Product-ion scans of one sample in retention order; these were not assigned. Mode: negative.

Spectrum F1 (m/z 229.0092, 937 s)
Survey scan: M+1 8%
peak_mz: [229.0091]
relInt: [100]

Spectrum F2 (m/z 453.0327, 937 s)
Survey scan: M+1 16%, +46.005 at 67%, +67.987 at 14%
peak_mz: [61.0035,61.0066,112.9852,143.0103,213.0144,302.1905,402.3289,453.0356]
relInt: [11,9,11,26,57,10,8,100]

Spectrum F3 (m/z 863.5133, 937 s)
peak_mz: [61.0034,61.0064,147.8205,155.0004,156.9582,213.0133,285.8739]
relInt: [52,35,38,31,31,100,31]

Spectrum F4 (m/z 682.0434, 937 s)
peak_mz: [61.0002,89.0645,123.9076,213.0137,254.8131,297.7628,400.1555,453.0331,682.0405]
relInt: [35,22,24,51,24,23,23,100,39]

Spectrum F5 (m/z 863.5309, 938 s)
peak_mz: [61.0092,127.9665,213.0139,237.1216,327.1914,574.4219,709.3278,734.2258]
relInt: [95,41,100,47,43,51,65,52]

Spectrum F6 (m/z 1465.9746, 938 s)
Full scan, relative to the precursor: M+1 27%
peak_mz: [115.6448,116.3968,160.2021,214.9242]
relInt: [12,11,14,100]

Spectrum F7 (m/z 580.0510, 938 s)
peak_mz: [60.9565,60.9594,214.9182,316.2122,342.0226,367.0359,580.0502]
relInt: [7,5,43,4,5,14,100]

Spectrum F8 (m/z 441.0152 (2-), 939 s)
peak_mz: [61.1802,96.9588,128.9965,144.9637,218.9439,236.3197,441.0168]
relInt: [4,13,5,5,7,5,100]

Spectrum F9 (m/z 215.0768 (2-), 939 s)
peak_mz: [52.5271,58.6651,61.0066,61.0100,61.2438,61.2671,116.9945,125.8725,128.9950,152.9532,162.1403,166.9924,167.0088,182.8580,194.9874,195.0057]
relInt: [18,16,44,14,16,14,20,29,34,15,15,75,14,36,100,33]

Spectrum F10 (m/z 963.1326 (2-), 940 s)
peak_mz: [151.3090,201.5117,210.0173,227.2014,302.1931,1397.8688]
relInt: [22,23,82,100,54,30]

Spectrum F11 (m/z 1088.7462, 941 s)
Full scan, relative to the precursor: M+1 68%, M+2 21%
peak_mz: [101.0712,108.9446,143.1180,155.0815,157.1346,183.8913,186.1238,197.1286,256.2003,282.1824,302.1920,340.8944,348.1429,508.3455,703.8433,893.6164,1088.7417]
relInt: [26,24,63,81,28,31,67,100,29,31,34,25,25,41,27,40,49]

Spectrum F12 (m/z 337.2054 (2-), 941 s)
peak_mz: [53.4109,61.0129,68.2873,77.2006,81.7491,96.9591,247.6058,266.9874,276.9904,296.9948,302.1815,316.9849,337.2057]
relInt: [3,4,3,4,3,30,3,11,5,5,4,13,100]

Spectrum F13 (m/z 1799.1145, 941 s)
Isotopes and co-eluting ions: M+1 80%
peak_mz: [158.9248,234.6282,273.0685,302.2365,485.7395,507.9865,713.9263,873.5275,1799.1326]
relInt: [100,48,50,96,48,46,52,52,58]

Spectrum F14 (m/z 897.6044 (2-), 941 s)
peak_mz: [199.1702,227.2015,302.1860,679.4021,690.5448,713.8892,783.4956,1522.2322,1751.3505]
relInt: [63,100,86,62,50,47,77,54,49]

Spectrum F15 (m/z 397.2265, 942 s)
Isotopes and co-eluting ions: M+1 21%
peak_mz: [53.0092,88.9203,96.9591,126.1624,290.9851,302.2393,376.9871,397.2266]
relInt: [7,7,37,6,10,12,9,100]

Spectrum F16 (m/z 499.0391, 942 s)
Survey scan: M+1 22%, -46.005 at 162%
peak_mz: [213.0146,217.3171,453.0348]
relInt: [17,63,100]

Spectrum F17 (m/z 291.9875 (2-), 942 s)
peak_mz: [53.0636,57.2267,60.7084,79.7645,88.1180,92.6786,100.7649,138.2950,216.6877,217.2952,217.3193,228.0251,262.9280,291.9871,299.0332]
relInt: [2,2,4,2,2,2,2,3,2,5,4,93,2,100,3]

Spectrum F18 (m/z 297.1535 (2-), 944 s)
peak_mz: [59.1546,61.0033,61.0065,67.5582,74.6733,92.9269,146.5895,183.0109,184.0186,228.9880,256.9842,276.9868,297.1527,302.1959]
relInt: [1,3,2,1,2,2,2,7,2,3,6,7,100,4]

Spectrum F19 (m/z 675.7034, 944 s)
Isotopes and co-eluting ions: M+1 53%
peak_mz: [61.0002,61.0031,143.8999,261.8973,283.2654,343.2030,665.3704,675.7018]
relInt: [68,61,38,43,60,43,54,100]

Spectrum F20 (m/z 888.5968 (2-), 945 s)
peak_mz: [134.2071,227.2008,250.5978,302.1913,440.0382,447.1431,451.7590,535.2114,652.3953,774.4892,847.4043,888.5959,898.5876,1099.9548,1586.2063]
relInt: [11,100,12,25,13,11,11,15,16,28,14,31,15,15,13]

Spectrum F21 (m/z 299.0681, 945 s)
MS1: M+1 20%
peak_mz: [61.0047,61.9253,112.9842,116.9951,158.0663,213.0137,232.9846,238.9918,253.2539,257.0214,259.0013,278.9859,299.0683]
relInt: [8,3,4,5,4,11,8,5,6,100,5,46,41]

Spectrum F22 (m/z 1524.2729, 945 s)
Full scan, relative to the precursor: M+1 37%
peak_mz: [204.5871,220.1222,267.0419,461.8929,711.2047,1464.2239]
relInt: [66,65,64,79,87,100]

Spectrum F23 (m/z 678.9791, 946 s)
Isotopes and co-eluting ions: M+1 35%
peak_mz: [103.0282,166.9917,314.9863,344.4086,411.3464,678.9767]
relInt: [4,100,16,5,5,14]

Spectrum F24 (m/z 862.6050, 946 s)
peak_mz: [61.0122,70.0783,84.0142,95.9535,126.8836,151.0590,213.0143,602.0795,713.2133,776.9835]
relInt: [100,50,43,49,40,44,97,54,65,53]

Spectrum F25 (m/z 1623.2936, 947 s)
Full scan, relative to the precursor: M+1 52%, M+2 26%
peak_mz: [189.0170,262.5084,445.0082,494.6892,712.5754,1010.5284,1135.1698,1623.2723]
relInt: [51,52,54,57,96,59,62,100]

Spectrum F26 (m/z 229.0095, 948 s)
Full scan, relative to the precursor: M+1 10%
peak_mz: [229.0095]
relInt: [100]

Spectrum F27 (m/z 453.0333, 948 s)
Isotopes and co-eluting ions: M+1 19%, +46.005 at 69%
peak_mz: [112.9842,114.0420,143.0101,163.1364,204.2218,213.0138,217.9513,239.0118,392.9818,453.0343]
relInt: [8,7,24,7,6,46,17,7,6,100]

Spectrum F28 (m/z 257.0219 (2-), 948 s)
peak_mz: [58.7651,61.0036,65.9775,104.3110,150.2277,188.9958,213.0143,216.9896,236.9958,257.0220]
relInt: [7,18,9,8,8,10,100,26,12,42]

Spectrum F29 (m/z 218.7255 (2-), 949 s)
peak_mz: [57.2918,59.4570,91.5825,103.9880,131.7136,132.9896,154.9917,170.9871,178.9918,190.9921,198.9813,198.9994,199.0172]
relInt: [17,19,18,18,19,45,36,27,56,25,100,52,23]

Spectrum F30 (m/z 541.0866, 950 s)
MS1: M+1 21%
peak_mz: [60.9174,61.0030,61.0061,87.1149,120.8831,165.9043,195.0225,213.0143,215.0469,215.0852,215.1243,257.0033,497.0957]
relInt: [2,4,3,2,2,3,7,82,4,10,3,5,100]

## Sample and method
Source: Mus musculus
Acquired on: Thermo Q Exactive HF-X Orbitrap
Study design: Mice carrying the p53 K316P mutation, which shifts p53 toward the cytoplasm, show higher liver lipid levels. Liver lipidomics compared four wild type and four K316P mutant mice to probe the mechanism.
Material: liver
Method: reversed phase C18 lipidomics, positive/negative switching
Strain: C57BL/6J
Genotype: p53 K316P mutant
Extract: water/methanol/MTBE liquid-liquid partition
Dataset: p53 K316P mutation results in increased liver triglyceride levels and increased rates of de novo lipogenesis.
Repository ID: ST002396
